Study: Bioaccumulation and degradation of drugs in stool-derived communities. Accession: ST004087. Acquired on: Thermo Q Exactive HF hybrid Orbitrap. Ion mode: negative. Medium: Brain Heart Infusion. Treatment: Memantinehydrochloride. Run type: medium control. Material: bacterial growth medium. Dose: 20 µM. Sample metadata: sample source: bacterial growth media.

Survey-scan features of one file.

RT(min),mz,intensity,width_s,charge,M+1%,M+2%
0.99,409.246,1.0e6,17,1,28,-
0.99,287.086,2.8e5,7,-,-,-
0.99,226.108,2.4e5,6,-,-,-
0.99,273.002,4.4e5,5,-,-,-
0.99,152.986,3.8e5,8,-,-,-
0.99,182.118,2.9e5,12,-,-,-
0.99,305.023,2.4e5,8,-,-,-
0.99,244.119,2.1e5,2,-,-,-
0.99,93.599,1.9e5,5,-,-,-
1.00,347.193,7.0e5,4,-,-,-
1.00,472.230,6.9e5,5,-,-,-
1.00,345.039,4.2e5,4,-,-,-
1.00,236.089,4.0e5,4,-,-,-
1.00,313.102,3.6e5,3,-,-,-
1.00,113.007,2.8e5,14,-,-,-
1.01,216.944,1.3e6,7,-,-,-
1.01,220.065,7.5e5,13,-,-,-
1.01,165.022,6.0e5,15,-,-,-
1.01,257.947,5.5e5,7,-,-,-
1.01,341.088,3.7e5,9,-,-,-
1.01,206.915,2.9e5,6,-,-,-
1.01,148.043,2.9e5,6,-,-,-
1.01,298.177,2.6e5,2,-,-,-
1.02,209.069,6.4e5,5,-,-,-
1.02,390.180,5.0e5,12,-,-,-
1.02,271.963,4.5e5,5,-,-,-
1.02,449.204,3.3e5,3,-,-,-
1.02,412.121,2.4e5,3,-,-,-
1.04,187.941,3.0e5,2,-,-,-
1.04,356.048,1.8e5,4,-,-,-
1.04,231.012,6.8e5,7,-,-,-
1.04,274.120,5.7e5,9,-,-,-
1.04,152.035,5.7e5,7,-,-,-
1.04,185.006,2.9e5,7,-,-,-
1.04,458.215,2.7e5,4,-,-,-
1.04,226.995,1.9e5,17,-,-,-
1.04,111.007,1.4e5,3,-,-,-
1.05,343.151,1.2e6,8,-,-,-
1.05,273.073,5.0e5,5,-,-,-
1.05,397.034,3.7e5,4,-,-,-
1.05,112.963,2.6e5,16,-,-,-
1.05,231.068,2.5e5,3,-,-,-
1.05,130.992,2.2e5,7,-,-,-
1.05,311.169,1.8e5,6,-,-,-
1.05,177.041,1.5e5,3,-,-,-
1.05,347.146,1.4e5,3,-,-,-
1.06,399.189,7.3e5,4,-,-,-
1.06,501.200,7.2e5,3,1,31,-
1.06,78.967,1.7e5,3,-,-,-
1.06,243.044,1.4e5,5,-,-,-
1.06,425.241,1.4e6,8,1,22,-
1.06,226.072,1.3e6,6,-,-,-
1.06,128.931,8.0e5,7,-,-,-
1.06,329.191,5.6e5,7,-,-,-
1.06,365.097,3.7e5,4,-,-,-
1.06,227.067,3.0e5,4,-,-,-
1.06,473.166,2.9e5,4,-,-,-
1.06,453.163,2.7e5,2,-,-,-
1.06,535.187,2.5e5,3,-,-,-
1.06,146.027,2.0e5,4,-,-,-
1.06,355.020,1.8e5,5,-,-,-
1.06,433.177,1.7e5,5,-,-,-
1.06,413.025,1.5e5,4,-,-,-
1.07,470.172,5.2e5,4,-,-,-
1.07,179.997,2.7e5,3,-,-,-
1.07,428.167,2.0e5,5,-,-,-
1.07,279.018,1.6e5,10,-,-,-
1.07,257.006,1.5e5,8,-,-,-
1.07,244.119,1.4e5,8,-,-,-
1.08,147.029,1.1e6,3,-,-,-
1.08,215.103,6.6e5,6,-,-,-
1.08,261.065,2.2e5,5,-,-,-
1.08,438.200,2.0e5,3,-,-,-
1.08,181.098,7.4e5,4,-,-,-
1.08,226.085,5.4e5,4,-,-,-
1.08,165.066,4.0e5,5,-,-,-
1.08,315.120,3.6e5,4,-,-,-
1.08,115.039,2.9e5,5,-,-,-
1.08,153.066,2.8e5,4,-,-,-
1.08,171.946,2.7e5,17,-,-,-
1.08,293.076,2.7e5,5,-,-,-
1.08,566.284,2.2e5,3,-,-,-
1.08,240.017,2.0e5,5,-,-,-
1.08,439.257,1.6e5,6,-,-,-
1.08,271.021,1.6e5,5,-,-,-
1.08,189.076,1.6e5,5,-,-,-
1.08,224.142,1.6e5,4,-,-,-
1.08,207.051,1.5e5,5,-,-,-
1.08,369.038,1.3e5,7,-,-,-
1.09,116.997,9.6e5,2,-,-,-
1.09,212.104,8.0e5,6,1,13,-
1.09,519.159,7.7e5,4,1,24,11
1.09,325.013,3.6e5,5,-,-,-
1.09,193.995,2.3e5,8,-,-,-
1.09,162.838,2.2e5,11,-,-,-
1.09,111.008,2.0e5,2,-,-,-
1.09,64.769,1.5e5,5,-,-,-
1.09,365.024,1.4e5,6,-,-,-
1.10,320.099,2.2e5,6,-,-,-
1.10,475.181,2.1e5,5,-,-,-
1.10,256.119,2.0e5,11,-,-,-
1.10,161.026,1.4e5,10,-,-,-
1.10,287.161,1.3e5,5,-,-,-
1.10,541.142,1.3e5,3,-,-,-
1.11,487.187,1.4e6,4,1,20,-
1.11,148.062,8.8e5,6,-,-,-
1.11,179.038,3.5e5,12,-,-,-
1.11,143.034,2.2e5,6,-,-,-
1.11,167.082,2.1e5,5,-,-,-
1.11,295.052,2.1e5,5,-,-,-
1.11,472.188,2.1e5,4,-,-,-
1.11,272.162,1.6e5,5,-,-,-
1.11,295.130,1.4e5,4,-,-,-
1.11,226.108,1.4e5,4,-,-,-
1.11,202.108,8.2e5,6,1,14,-
1.11,186.077,2.4e5,10,-,-,-
1.11,228.100,2.4e5,8,-,-,-
1.11,317.135,2.3e5,4,-,-,-
1.11,375.141,1.4e5,2,-,-,-
1.11,126.055,1.4e5,16,-,-,-
1.12,197.012,1.3e5,4,-,-,-
1.13,147.029,1.3e6,6,-,-,-
1.13,455.215,1.2e6,4,1,24,-
1.13,101.024,7.2e5,8,-,-,-
1.13,568.300,1.6e5,8,-,-,-
1.13,401.204,1.3e5,5,-,-,-
1.13,168.066,1.2e6,7,1,9,-
1.13,230.067,4.7e5,8,-,-,-
1.13,203.997,4.7e5,10,-,-,-
1.13,327.029,2.7e5,7,-,-,-
1.13,238.049,2.6e5,7,-,-,-
1.13,263.080,2.6e5,6,-,-,-
1.13,248.078,2.1e5,9,-,-,-
1.13,357.167,1.4e5,8,-,-,-
1.14,174.077,1.2e6,5,1,12,-
1.14,160.841,1.9e5,12,-,-,-
1.15,196.072,2.8e5,5,-,-,-
1.15,316.065,2.2e5,7,-,-,-
1.15,265.068,1.3e5,7,-,-,-
1.15,169.061,1.9e5,7,-,-,-
1.15,201.051,1.7e5,8,-,-,-
1.17,273.146,2.0e5,8,-,-,-
1.17,210.088,1.7e5,8,-,-,-
1.17,175.061,6.5e5,11,-,-,-
1.17,296.125,2.0e5,8,-,-,-
1.17,502.231,2.0e5,9,1,31,-
1.17,350.148,1.4e5,7,-,-,-
1.18,211.072,1.5e6,5,-,-,-
1.18,376.165,6.1e5,11,1,25,34
1.18,182.093,3.9e5,7,-,-,-
1.18,335.092,2.9e5,10,-,-,-
1.18,269.115,2.2e5,37,-,-,-
1.18,424.150,1.5e5,10,-,-,-
1.18,326.172,1.4e5,9,-,-,-
1.18,314.115,1.4e5,6,-,-,-
1.19,226.120,4.2e5,9,-,-,-
1.19,310.097,3.0e5,8,-,-,-
1.19,364.152,1.6e5,8,-,-,-
1.19,325.141,1.4e5,10,-,-,-
1.20,80.916,9.4e5,2,-,-,-
1.20,213.124,7.9e5,11,1,11,-
1.20,258.092,3.3e5,6,-,-,-
1.20,116.996,2.4e5,3,-,-,-
1.20,326.111,1.9e5,6,-,-,-
1.20,157.011,1.8e5,7,-,-,-
1.20,164.035,1.5e5,11,-,-,-
1.20,204.041,1.2e6,6,-,-,-
1.20,78.918,1.1e6,2,-,-,-
1.20,403.184,2.1e5,16,-,-,-
1.20,154.098,1.6e5,4,-,-,-
1.20,229.083,1.5e5,16,-,-,-
1.21,130.050,1.2e6,2,-,-,-
1.22,160.051,1.5e5,5,-,-,-
1.22,299.115,1.4e6,9,-,-,-
1.22,345.121,5.7e5,9,-,-,-
1.22,320.125,5.6e5,9,-,-,-
1.22,131.034,3.0e5,7,-,-,-
1.22,206.013,2.1e5,11,-,-,-
1.22,204.791,1.9e5,11,-,-,-
1.22,239.077,1.7e5,6,-,-,-
1.22,205.045,1.3e5,6,-,-,-
1.23,88.040,9.0e5,2,-,-,-
1.23,275.123,5.3e5,9,-,-,-
1.23,149.045,4.7e5,6,-,-,-
1.23,356.044,2.1e5,5,-,-,-
1.23,185.056,1.5e5,9,-,-,-
1.23,228.972,1.3e5,5,-,-,-
1.23,362.111,1.3e5,9,-,-,-
1.24,102.055,1.2e6,2,-,-,-
1.24,319.945,1.4e5,4,-,-,-
1.25,379.041,5.5e5,7,1,17,-
1.25,195.051,2.8e5,5,-,-,-
1.25,285.708,1.4e5,10,-,-,-
1.25,229.119,7.3e5,9,1,14,-
1.25,311.044,2.5e5,7,-,-,-
1.25,321.071,2.2e5,6,-,-,-
1.25,444.181,1.6e5,17,-,-,-
1.25,230.970,1.4e5,5,-,-,-
1.26,257.114,5.6e5,19,1,16,-
1.26,435.189,4.0e5,5,-,-,-
